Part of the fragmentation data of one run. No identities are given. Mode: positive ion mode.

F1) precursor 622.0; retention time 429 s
masses: [87.1, 89.1, 117.2, 133.2, 134.2, 173.5, 173.5, 175.3, 177.3, 199.3, 221.4, 229.9, 243.4, 586.8, 587.8, 614.0, 621.9, 622.0]
heights: [23, 100, 15, 80, 7, 8, 35, 7, 28, 16, 21, 10, 13, 7, 13, 7, 7, 9]

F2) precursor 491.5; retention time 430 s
masses: [97.1, 150.2, 167.2, 277.2, 396.5, 424.6, 441.6, 456.6, 459.6, 473.7, 474.6, 475.6, 491.5, 491.6, 491.7, 491.7, 491.8, 491.8]
heights: [31, 17, 13, 100, 13, 14, 14, 20, 15, 20, 26, 13, 64, 37, 46, 38, 30, 15]

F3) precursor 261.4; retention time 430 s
masses: [123.2, 159.2, 173.3, 173.3, 174.3, 184.3, 200.3, 201.3, 201.3, 215.3, 216.3, 233.4, 244.3, 261.3, 261.4, 261.4]
heights: [7, 7, 7, 10, 7, 11, 8, 17, 8, 8, 7, 57, 22, 11, 100, 12]

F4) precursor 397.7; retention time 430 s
masses: [98.2, 244.4, 261.5, 262.5, 279.5, 280.5, 297.5, 298.6, 303.4, 317.5, 335.5, 363.5, 363.5, 379.6, 380.6, 381.5, 397.7]
heights: [3, 3, 3, 3, 54, 7, 24, 3, 3, 3, 5, 9, 3, 14, 3, 7, 100]

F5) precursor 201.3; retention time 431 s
masses: [79.1, 80.1, 81.2, 82.2, 95.2, 96.2, 105.2, 106.2, 123.2, 124.2, 134.2, 142.2, 151.2, 152.2, 170.3, 184.3]
heights: [7, 8, 9, 12, 13, 32, 7, 23, 28, 100, 6, 4, 12, 94, 5, 6]

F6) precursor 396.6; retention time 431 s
masses: [173.5, 279.5, 297.5, 315.5, 319.4, 333.5, 343.5, 347.5, 361.5, 361.5, 364.5, 379.5, 379.6, 379.6, 396.6, 396.6, 396.7]
heights: [19, 100, 54, 16, 19, 15, 14, 18, 24, 33, 15, 34, 33, 26, 23, 14, 6]

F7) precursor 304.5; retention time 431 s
masses: [111.2, 116.2, 144.2, 173.3, 176.3, 177.3, 191.3, 195.3, 209.3, 219.3, 237.3, 251.4, 286.4, 304.5, 304.5, 304.6]
heights: [29, 24, 34, 27, 35, 37, 80, 25, 21, 54, 59, 90, 23, 20, 100, 87]

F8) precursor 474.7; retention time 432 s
masses: [301.4, 347.5, 361.5, 365.5, 379.5, 389.5, 393.5, 407.5, 407.6, 411.6, 421.6, 421.6, 425.6, 439.6, 439.6, 457.6, 474.7, 474.8]
heights: [34, 31, 44, 37, 60, 31, 43, 68, 34, 40, 41, 42, 59, 100, 76, 37, 39, 50]

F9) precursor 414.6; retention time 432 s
masses: [259.4, 273.4, 301.4, 305.4, 319.4, 333.5, 337.5, 347.5, 351.5, 361.5, 361.5, 365.5, 379.5, 379.6, 397.5, 397.6, 414.7, 414.7]
heights: [29, 29, 30, 28, 57, 34, 42, 53, 53, 33, 36, 57, 97, 65, 90, 36, 39, 100]

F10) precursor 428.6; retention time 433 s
masses: [273.4, 287.4, 301.4, 315.4, 319.4, 333.5, 347.5, 351.5, 361.5, 365.5, 375.5, 379.5, 393.5, 393.6, 411.6, 428.6, 428.7, 428.7]
heights: [24, 28, 26, 35, 26, 51, 37, 30, 47, 36, 43, 50, 100, 27, 61, 35, 34, 13]

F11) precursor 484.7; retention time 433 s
masses: [371.5, 389.5, 389.5, 403.6, 417.5, 417.6, 421.6, 421.6, 431.6, 435.6, 435.6, 449.6, 449.6, 449.7, 450.6, 467.6, 467.7, 484.7]
heights: [38, 34, 31, 40, 31, 51, 31, 34, 52, 34, 41, 48, 100, 33, 39, 38, 61, 29]

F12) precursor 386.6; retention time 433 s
masses: [231.3, 245.4, 259.4, 263.4, 273.4, 277.4, 291.4, 305.4, 309.4, 319.4, 323.5, 333.5, 337.5, 351.5, 369.5, 386.6, 386.7]
heights: [23, 31, 24, 27, 32, 25, 57, 37, 32, 36, 43, 35, 52, 100, 64, 51, 28]

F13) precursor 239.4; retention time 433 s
masses: [81.1, 85.1, 105.2, 107.2, 109.2, 119.2, 123.2, 133.2, 161.3, 165.3, 167.2, 179.2, 179.3, 193.3, 207.3, 221.3, 239.3, 239.4]
heights: [5, 8, 10, 100, 49, 9, 9, 8, 12, 64, 62, 10, 39, 13, 15, 12, 36, 14]

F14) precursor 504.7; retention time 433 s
masses: [181.3, 359.5, 373.5, 377.5, 391.5, 405.5, 409.6, 419.5, 419.6, 437.6, 451.6, 451.6, 455.6, 469.6, 504.7, 504.7, 504.8, 504.8]
heights: [17, 19, 18, 26, 30, 19, 19, 23, 22, 56, 26, 29, 21, 40, 25, 19, 100, 35]

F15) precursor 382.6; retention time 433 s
masses: [261.4, 275.4, 289.4, 289.4, 293.3, 303.4, 303.5, 307.4, 317.4, 321.5, 331.5, 335.4, 335.5, 349.5, 349.5, 367.5, 367.5]
heights: [40, 38, 56, 45, 26, 46, 37, 62, 38, 58, 43, 63, 37, 90, 89, 100, 58]

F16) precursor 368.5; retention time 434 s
masses: [231.3, 245.4, 259.4, 271.4, 273.4, 291.4, 305.4, 315.5, 319.4, 325.6, 327.4, 333.5, 333.5, 336.5, 351.5, 351.5, 368.5]
heights: [32, 37, 45, 28, 36, 43, 62, 37, 37, 53, 28, 63, 62, 34, 100, 34, 54]

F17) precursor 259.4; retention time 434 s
masses: [63.1, 67.1, 69.1, 69.1, 79.1, 81.2, 91.1, 93.2, 95.2, 105.2, 107.2, 119.2, 121.2, 121.2, 123.2, 147.3, 165.3, 259.4]
heights: [24, 23, 4, 13, 16, 92, 22, 19, 21, 36, 19, 31, 12, 29, 26, 100, 52, 11]

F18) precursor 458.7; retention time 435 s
masses: [101.1, 123.2, 216.3, 244.4, 331.4, 345.5, 363.5, 373.5, 377.5, 381.5, 391.5, 395.6, 405.6, 409.6, 423.6, 423.6, 441.6, 458.7]
heights: [9, 28, 93, 69, 19, 29, 34, 19, 22, 20, 46, 20, 37, 43, 72, 24, 37, 100]

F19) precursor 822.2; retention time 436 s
masses: [173.5, 184.2, 209.8, 223.0, 231.4, 247.1, 247.1, 255.9, 315.4, 315.9, 331.4, 331.7, 415.6, 435.6, 503.7, 664.5, 739.4, 822.2]
heights: [100, 7, 7, 7, 12, 10, 7, 8, 8, 7, 8, 9, 8, 8, 10, 9, 8, 17]

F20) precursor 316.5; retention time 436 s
masses: [214.4, 229.4, 230.4, 316.5]
heights: [8, 16, 1, 100]

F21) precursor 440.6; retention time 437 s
masses: [103.1, 113.1, 131.2, 163.2, 243.3, 327.4, 345.5, 359.5, 363.5, 373.5, 377.5, 387.5, 391.5, 405.6, 405.6, 423.6, 423.6, 440.6]
heights: [100, 54, 13, 37, 20, 16, 21, 19, 19, 20, 22, 16, 23, 52, 21, 42, 15, 25]

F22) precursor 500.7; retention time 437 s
masses: [201.3, 387.5, 405.6, 415.6, 419.5, 419.6, 433.6, 437.6, 447.6, 447.6, 451.6, 451.6, 465.6, 465.6, 465.7, 466.6, 483.7, 500.8]
heights: [91, 40, 44, 36, 33, 35, 67, 29, 48, 41, 30, 55, 35, 100, 45, 52, 44, 28]

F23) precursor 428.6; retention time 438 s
masses: [287.4, 301.4, 315.4, 319.4, 333.5, 347.5, 351.5, 361.5, 365.5, 375.5, 379.5, 393.5, 393.6, 410.6, 411.6, 428.6, 428.7, 428.7]
heights: [26, 24, 36, 28, 50, 31, 38, 50, 43, 40, 55, 100, 29, 24, 82, 29, 16, 15]

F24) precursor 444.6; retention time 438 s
masses: [303.4, 317.4, 331.4, 349.5, 363.5, 367.5, 377.5, 377.5, 381.5, 391.5, 391.6, 395.5, 409.6, 409.6, 427.6, 427.6, 444.7, 444.8]
heights: [24, 29, 39, 58, 38, 28, 57, 23, 41, 42, 29, 63, 100, 53, 49, 30, 31, 21]

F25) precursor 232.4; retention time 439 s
masses: [69.1, 95.2, 97.2, 101.2, 109.2, 113.2, 129.2, 133.2, 151.3, 155.3, 157.2, 165.3, 197.3, 215.3]
heights: [18, 8, 26, 25, 2, 11, 100, 2, 2, 50, 15, 2, 6, 29]

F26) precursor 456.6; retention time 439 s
masses: [315.4, 343.5, 361.5, 375.5, 389.5, 389.5, 393.5, 403.5, 403.6, 407.5, 407.6, 421.6, 421.6, 439.6, 439.6, 456.6, 456.7, 456.7]
heights: [30, 32, 45, 33, 47, 35, 38, 31, 39, 56, 31, 100, 73, 61, 51, 35, 16, 14]

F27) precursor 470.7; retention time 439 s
masses: [329.5, 343.5, 357.5, 375.5, 389.5, 393.5, 403.5, 407.6, 417.6, 417.6, 421.6, 435.6, 435.6, 435.6, 436.6, 453.6, 453.7, 470.7]
heights: [23, 21, 33, 41, 35, 27, 44, 36, 40, 33, 46, 23, 100, 54, 30, 63, 26, 26]

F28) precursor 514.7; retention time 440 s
masses: [401.6, 419.5, 419.6, 429.6, 447.6, 447.6, 451.6, 461.6, 461.7, 465.6, 465.6, 479.6, 479.7, 479.7, 480.6, 480.7, 497.7, 497.7]
heights: [43, 59, 38, 41, 41, 64, 38, 79, 41, 60, 46, 64, 100, 42, 44, 50, 49, 58]

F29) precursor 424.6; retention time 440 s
masses: [81.1, 177.2, 301.4, 315.4, 329.5, 343.5, 347.5, 357.5, 361.5, 361.5, 371.5, 375.5, 389.5, 389.5, 407.5, 407.6, 424.6, 424.6]
heights: [13, 12, 30, 26, 39, 42, 41, 30, 24, 44, 36, 38, 30, 98, 39, 100, 37, 53]

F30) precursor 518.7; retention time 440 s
masses: [373.5, 405.6, 423.5, 423.6, 433.6, 437.6, 451.6, 451.6, 465.6, 469.6, 483.6, 483.7, 484.7, 501.7, 501.7, 518.7, 518.8, 518.8]
heights: [40, 50, 39, 48, 49, 42, 42, 70, 63, 37, 49, 95, 50, 41, 55, 40, 96, 100]

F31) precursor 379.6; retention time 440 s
masses: [95.1, 98.2, 100.1, 152.3, 194.3, 232.3, 250.3, 343.6, 345.5, 348.5, 361.6, 362.6, 363.5, 363.5, 379.6]
heights: [1, 2, 1, 1, 1, 1, 2, 1, 1, 1, 24, 5, 2, 1, 100]

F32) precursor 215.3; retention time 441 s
masses: [55.1, 67.1, 69.1, 81.2, 91.1, 105.2, 107.2, 109.2, 119.2, 129.2, 133.2, 143.2, 151.3, 161.3, 179.3, 197.3, 215.3]
heights: [7, 19, 8, 12, 28, 18, 16, 32, 8, 10, 100, 8, 52, 24, 10, 22, 71]

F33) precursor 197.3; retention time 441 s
masses: [55.1, 57.1, 67.1, 69.1, 81.2, 91.1, 93.2, 105.2, 107.2, 109.2, 109.2, 119.2, 123.2, 133.2, 137.2, 151.3, 161.3, 165.3]
heights: [26, 40, 51, 5, 36, 61, 24, 44, 24, 33, 44, 28, 72, 75, 50, 35, 24, 100]

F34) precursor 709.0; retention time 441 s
masses: [89.1, 107.2, 117.2, 123.3, 127.2, 133.2, 137.2, 140.0, 151.2, 161.2, 173.5, 173.5, 295.4, 525.7, 690.0, 692.9, 709.0, 709.1]
heights: [17, 6, 100, 6, 6, 11, 7, 6, 7, 14, 80, 11, 6, 6, 6, 7, 11, 24]

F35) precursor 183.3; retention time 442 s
masses: [55.1, 57.1, 67.1, 71.1, 81.2, 95.1, 95.2, 105.2, 109.2, 113.2, 114.1, 123.2, 137.2, 141.2, 151.2, 155.3, 165.3, 183.3]
heights: [11, 13, 14, 10, 23, 11, 49, 9, 14, 13, 8, 52, 22, 100, 12, 23, 31, 81]

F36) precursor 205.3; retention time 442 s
masses: [69.1, 105.2, 117.2, 119.2, 121.2, 131.2, 135.3, 144.2, 145.2, 159.3, 163.3, 169.3, 172.3, 177.3, 187.3, 205.3, 205.3, 205.3]
heights: [4, 2, 2, 2, 1, 3, 3, 4, 7, 11, 3, 1, 1, 2, 15, 1, 2, 100]

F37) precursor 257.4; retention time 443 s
masses: [79.1, 83.1, 91.1, 101.1, 105.2, 107.2, 111.2, 119.2, 123.2, 133.2, 137.2, 143.2, 147.2, 161.3, 179.3, 189.3, 207.3, 225.3]
heights: [11, 11, 9, 5, 10, 9, 21, 40, 7, 19, 9, 8, 11, 58, 100, 15, 31, 19]

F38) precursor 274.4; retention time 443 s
masses: [79.1, 101.1, 105.2, 107.2, 111.2, 117.2, 119.2, 123.2, 133.2, 143.2, 147.2, 161.3, 179.3, 189.3, 207.3, 225.3, 243.4, 257.4]
heights: [6, 3, 4, 7, 6, 5, 18, 4, 8, 4, 8, 35, 100, 11, 33, 48, 29, 14]

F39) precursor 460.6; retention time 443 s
masses: [319.4, 347.5, 347.5, 365.5, 365.5, 375.5, 379.5, 379.6, 393.5, 393.5, 397.5, 407.6, 411.5, 411.6, 425.6, 425.6, 460.7, 460.8]
heights: [34, 36, 46, 53, 36, 37, 40, 33, 45, 69, 41, 54, 49, 43, 73, 100, 51, 18]

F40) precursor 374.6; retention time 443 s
masses: [219.3, 247.3, 261.4, 265.4, 279.4, 293.4, 297.4, 307.4, 311.5, 321.5, 325.5, 339.5, 357.5, 374.6, 374.6, 374.6]
heights: [35, 32, 46, 33, 56, 44, 32, 57, 38, 28, 47, 87, 35, 35, 100, 89]

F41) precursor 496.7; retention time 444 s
masses: [383.5, 401.6, 415.6, 419.6, 429.6, 433.6, 443.6, 443.6, 447.6, 447.6, 461.6, 461.6, 461.7, 462.6, 479.6, 479.7, 480.7, 496.7]
heights: [28, 39, 36, 28, 39, 31, 40, 30, 27, 46, 34, 100, 55, 31, 38, 68, 37, 35]

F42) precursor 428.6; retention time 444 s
masses: [273.4, 287.4, 301.4, 315.4, 319.4, 333.5, 347.5, 351.5, 361.5, 365.5, 375.5, 379.5, 393.5, 393.6, 411.6, 428.6, 428.7]
heights: [25, 26, 31, 35, 27, 56, 41, 36, 55, 45, 45, 67, 100, 38, 83, 32, 15]

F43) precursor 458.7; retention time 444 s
masses: [303.4, 331.4, 345.5, 363.5, 373.5, 377.5, 391.5, 395.6, 405.6, 405.6, 409.6, 423.5, 423.6, 423.6, 424.6, 441.6, 458.7, 458.7]
heights: [23, 27, 42, 43, 29, 31, 57, 26, 38, 26, 57, 25, 100, 31, 27, 50, 17, 20]

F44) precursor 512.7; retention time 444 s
masses: [401.5, 401.6, 419.5, 419.6, 429.6, 433.6, 433.6, 447.6, 447.6, 461.6, 465.6, 465.6, 479.6, 479.7, 479.7, 480.7, 497.7, 497.7]
heights: [35, 41, 55, 45, 35, 36, 35, 40, 64, 73, 54, 59, 69, 100, 40, 37, 40, 55]

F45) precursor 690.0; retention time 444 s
masses: [173.5, 176.3, 177.3, 206.3, 234.3, 601.9, 601.9, 602.0, 602.9, 690.0]
heights: [2, 16, 3, 3, 1, 1, 26, 1, 13, 100]

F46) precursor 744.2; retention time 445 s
masses: [103.1, 124.2, 135.2, 150.3, 173.5, 235.3, 247.6, 258.4, 259.4, 276.5, 595.4, 601.8, 631.8, 709.1, 726.2, 727.2, 728.0, 744.2]
heights: [4, 12, 10, 4, 36, 4, 4, 9, 4, 11, 4, 4, 5, 5, 9, 8, 4, 100]

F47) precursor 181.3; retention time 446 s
masses: [61.1, 67.1, 79.1, 81.2, 91.1, 93.2, 95.2, 97.2, 105.2, 117.1, 119.2, 121.2, 123.2, 135.3, 139.2, 145.2, 163.3, 181.3]
heights: [10, 12, 30, 15, 12, 28, 14, 40, 38, 3, 46, 100, 52, 11, 14, 33, 34, 21]

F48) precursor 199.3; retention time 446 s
masses: [56.0, 80.1, 94.2, 95.2, 97.2, 98.2, 106.2, 115.1, 120.2, 121.2, 122.2, 123.2, 124.2, 140.3, 146.2, 164.3, 171.3, 182.3]
heights: [16, 14, 17, 18, 18, 19, 19, 26, 45, 19, 100, 18, 34, 24, 41, 51, 14, 46]

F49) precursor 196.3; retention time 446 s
masses: [73.0, 79.1, 91.0, 91.1, 105.2, 107.2, 114.1, 122.2, 132.1, 133.2, 136.2, 148.2, 150.2, 150.3, 155.1, 163.3, 178.3, 196.3]
heights: [15, 3, 11, 4, 7, 5, 45, 8, 9, 5, 5, 3, 17, 6, 4, 4, 100, 85]

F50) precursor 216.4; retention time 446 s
masses: [61.1, 79.1, 91.1, 93.2, 95.2, 97.2, 105.2, 119.2, 121.2, 123.2, 135.3, 139.2, 145.2, 163.3, 181.3, 199.3, 216.4]
heights: [7, 6, 5, 13, 7, 16, 15, 38, 85, 25, 14, 17, 27, 54, 100, 38, 6]

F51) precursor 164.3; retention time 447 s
masses: [67.1, 79.1, 80.1, 80.1, 93.2, 95.1, 95.2, 105.2, 121.2, 122.2, 123.2, 123.2, 148.2, 149.2, 164.2, 164.3, 164.3]
heights: [2, 1, 1, 3, 1, 2, 4, 2, 1, 2, 12, 9, 2, 10, 2, 100, 1]

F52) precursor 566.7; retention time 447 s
masses: [83.2, 86.1, 114.2, 115.2, 144.2, 145.2, 173.5, 471.6, 513.7, 521.6, 522.6, 531.7, 531.8, 549.7, 549.8, 566.7, 566.8, 566.8]
heights: [10, 17, 100, 7, 58, 5, 8, 4, 7, 15, 4, 8, 7, 7, 6, 96, 4, 4]

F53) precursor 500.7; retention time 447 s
masses: [173.5, 373.5, 387.5, 405.6, 415.6, 419.6, 419.6, 423.6, 433.6, 433.6, 447.6, 447.6, 451.6, 465.6, 465.6, 465.7, 466.6, 483.7]
heights: [32, 28, 47, 44, 33, 28, 35, 29, 55, 29, 47, 41, 54, 31, 100, 50, 43, 51]

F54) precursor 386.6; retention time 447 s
masses: [233.3, 265.4, 275.4, 293.4, 293.4, 307.5, 311.4, 321.4, 321.5, 325.5, 335.5, 339.4, 339.5, 353.5, 353.5, 371.5]
heights: [42, 50, 50, 77, 52, 43, 64, 48, 70, 56, 43, 93, 49, 78, 100, 44]

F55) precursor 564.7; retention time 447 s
masses: [83.2, 86.1, 114.2, 144.2, 173.5, 173.5, 511.7, 519.6, 520.6, 529.7, 529.7, 529.8, 547.7, 547.8, 564.7, 564.8, 564.8, 564.9]
heights: [12, 16, 100, 54, 9, 7, 11, 17, 7, 7, 17, 6, 9, 15, 96, 11, 12, 6]

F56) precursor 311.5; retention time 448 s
masses: [135.2, 161.3, 173.3, 177.2, 187.3, 191.3, 205.3, 209.3, 215.3, 219.3, 233.3, 237.3, 251.4, 261.4, 279.4, 293.4, 311.5, 311.5]
heights: [27, 43, 49, 22, 38, 50, 53, 44, 63, 100, 88, 49, 39, 76, 40, 77, 61, 41]

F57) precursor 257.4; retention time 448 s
masses: [55.1, 105.2, 109.2, 111.2, 115.2, 119.2, 133.2, 137.2, 143.2, 147.2, 151.3, 161.3, 165.3, 179.3, 189.3, 197.3, 207.3, 225.3]
heights: [5, 8, 9, 12, 3, 19, 15, 5, 5, 12, 10, 48, 12, 100, 27, 25, 50, 32]

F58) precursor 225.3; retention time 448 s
masses: [55.1, 81.2, 83.1, 85.1, 91.1, 105.2, 109.2, 111.2, 119.2, 133.2, 147.2, 151.3, 161.3, 165.3, 179.3, 189.3, 207.3, 225.3]
heights: [15, 9, 10, 2, 14, 16, 9, 27, 27, 23, 16, 19, 63, 13, 100, 29, 33, 9]

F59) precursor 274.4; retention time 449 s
masses: [107.2, 111.2, 119.2, 133.2, 143.2, 147.2, 151.3, 161.3, 171.3, 179.3, 189.3, 197.3, 207.3, 225.3, 226.3, 239.4]
heights: [3, 9, 6, 7, 3, 5, 9, 33, 4, 85, 30, 9, 55, 100, 3, 3]

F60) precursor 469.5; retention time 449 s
masses: [81.1, 139.2, 140.2, 141.2, 173.5, 221.2, 403.4, 417.6, 421.6, 434.6, 434.6, 435.6, 451.5, 452.6, 453.6, 453.6, 469.5, 469.8]
heights: [89, 19, 15, 80, 20, 100, 22, 15, 14, 14, 22, 27, 23, 15, 14, 17, 90, 19]

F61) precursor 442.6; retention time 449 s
masses: [303.4, 317.4, 331.4, 335.4, 349.5, 363.5, 367.5, 377.5, 377.5, 381.5, 391.5, 391.6, 395.5, 409.6, 409.6, 427.6]
heights: [30, 35, 45, 34, 70, 39, 43, 62, 37, 47, 32, 38, 75, 100, 62, 64]

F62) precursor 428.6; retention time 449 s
masses: [273.4, 287.4, 301.4, 315.4, 319.4, 333.5, 347.5, 351.5, 361.5, 365.5, 375.5, 379.5, 393.5, 393.6, 411.6, 428.6, 428.7]
heights: [29, 26, 25, 37, 26, 57, 33, 37, 51, 48, 39, 70, 100, 38, 84, 43, 19]

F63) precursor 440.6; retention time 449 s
masses: [285.4, 299.4, 327.4, 345.5, 359.5, 363.5, 373.5, 377.5, 387.5, 387.6, 391.5, 405.6, 405.6, 423.6, 423.6, 440.6, 440.7]
heights: [24, 25, 31, 47, 27, 40, 45, 44, 35, 24, 59, 100, 49, 84, 24, 46, 15]

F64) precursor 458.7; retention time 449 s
masses: [285.4, 317.5, 331.4, 345.5, 349.5, 363.5, 377.5, 381.5, 391.5, 395.6, 405.6, 409.6, 423.6, 423.6, 424.6, 441.6, 458.7, 458.7]
heights: [25, 25, 27, 32, 28, 44, 29, 29, 58, 32, 38, 50, 100, 30, 25, 54, 17, 22]

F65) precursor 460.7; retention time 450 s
masses: [173.5, 333.5, 347.5, 361.5, 365.5, 365.5, 375.5, 379.5, 379.6, 393.5, 393.5, 407.6, 411.5, 411.6, 425.6, 425.6, 460.7, 460.7]
heights: [15, 14, 21, 13, 17, 17, 19, 13, 19, 19, 27, 27, 18, 26, 25, 41, 14, 100]

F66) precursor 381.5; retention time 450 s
masses: [215.3, 215.3, 229.3, 243.3, 257.4, 287.4, 303.4, 319.5, 331.4, 347.5, 350.5, 363.5, 364.5, 365.5, 365.5, 381.5]
heights: [32, 42, 33, 40, 34, 35, 42, 39, 32, 92, 31, 37, 34, 36, 100, 38]

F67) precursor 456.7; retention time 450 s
masses: [343.5, 347.5, 361.5, 361.5, 375.6, 379.5, 389.5, 389.5, 393.5, 403.6, 407.5, 407.6, 421.6, 421.6, 439.6, 439.6, 456.7, 456.7]
heights: [38, 31, 45, 34, 31, 31, 40, 51, 37, 50, 56, 47, 88, 100, 64, 56, 17, 20]

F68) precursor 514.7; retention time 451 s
masses: [389.5, 403.5, 407.5, 417.5, 421.6, 431.6, 435.6, 435.6, 449.6, 449.6, 450.6, 463.6, 463.7, 467.6, 481.6, 481.7, 482.7, 499.7]
heights: [41, 49, 42, 36, 68, 43, 40, 36, 93, 50, 40, 47, 45, 72, 100, 73, 58, 50]

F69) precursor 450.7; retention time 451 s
masses: [341.5, 355.5, 369.5, 373.5, 373.5, 387.6, 397.6, 401.5, 401.6, 415.6, 415.6, 419.6, 433.6, 433.6, 450.6, 450.7, 450.7, 450.7]
heights: [28, 34, 33, 36, 28, 39, 29, 26, 33, 29, 82, 25, 58, 100, 55, 74, 57, 73]

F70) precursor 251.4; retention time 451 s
masses: [59.1, 81.2, 95.1, 111.2, 135.2, 145.2, 149.2, 163.3, 167.2, 167.3, 173.3, 177.2, 177.3, 191.3, 209.3, 219.3, 233.3, 251.4]
heights: [36, 23, 19, 24, 35, 21, 22, 21, 19, 29, 23, 11, 34, 73, 41, 56, 22, 100]

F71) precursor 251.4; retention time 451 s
masses: [95.1, 113.2, 121.2, 123.2, 135.2, 161.3, 162.2, 163.2, 175.3, 189.3, 193.3, 193.3, 195.3, 198.2, 217.3, 221.3, 235.4, 240.3]
heights: [58, 89, 28, 36, 24, 23, 19, 26, 35, 29, 24, 30, 21, 100, 19, 36, 45, 30]

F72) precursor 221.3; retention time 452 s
masses: [85.1, 93.2, 95.2, 105.2, 119.2, 121.2, 133.2, 135.2, 137.2, 161.2, 161.3, 163.2, 175.3, 179.3, 189.2, 193.3, 203.3, 221.3]
heights: [29, 24, 32, 24, 19, 28, 28, 30, 75, 15, 57, 100, 30, 21, 8, 22, 35, 97]

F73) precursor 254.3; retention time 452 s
masses: [95.1, 107.2, 121.2, 135.2, 150.2, 162.2, 163.2, 180.2, 194.3, 195.3, 198.2, 198.3, 212.3, 236.4, 240.3, 254.3, 254.4, 254.4]
heights: [5, 5, 3, 5, 4, 24, 4, 10, 4, 4, 100, 18, 16, 4, 23, 34, 12, 12]

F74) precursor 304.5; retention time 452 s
masses: [95.1, 127.2, 163.3, 177.3, 191.3, 195.3, 209.3, 219.3, 237.3, 245.4, 251.4, 269.4, 304.5, 304.5, 304.5, 304.6]
heights: [10, 16, 15, 30, 30, 28, 30, 29, 42, 11, 100, 20, 9, 10, 31, 15]

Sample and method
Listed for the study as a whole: Synechococcus, environmental samples
Instrument: Orbitrap ID-X
Study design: Interlaboratory comparison of LC-MS analysis of marine dissolved organic matter and algal extracts. Samples include algal extracts (A), a mixture (M), and dilutions/mixtures thereof, with blanks and QC mixes measured in triplicate in positive mode.
Run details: extract: PPL solid-phase extraction; method: Orbitrap ID-X, positive mode, MS2
Project: DOM Interlab-LCMS 2021 - lab13
MassIVE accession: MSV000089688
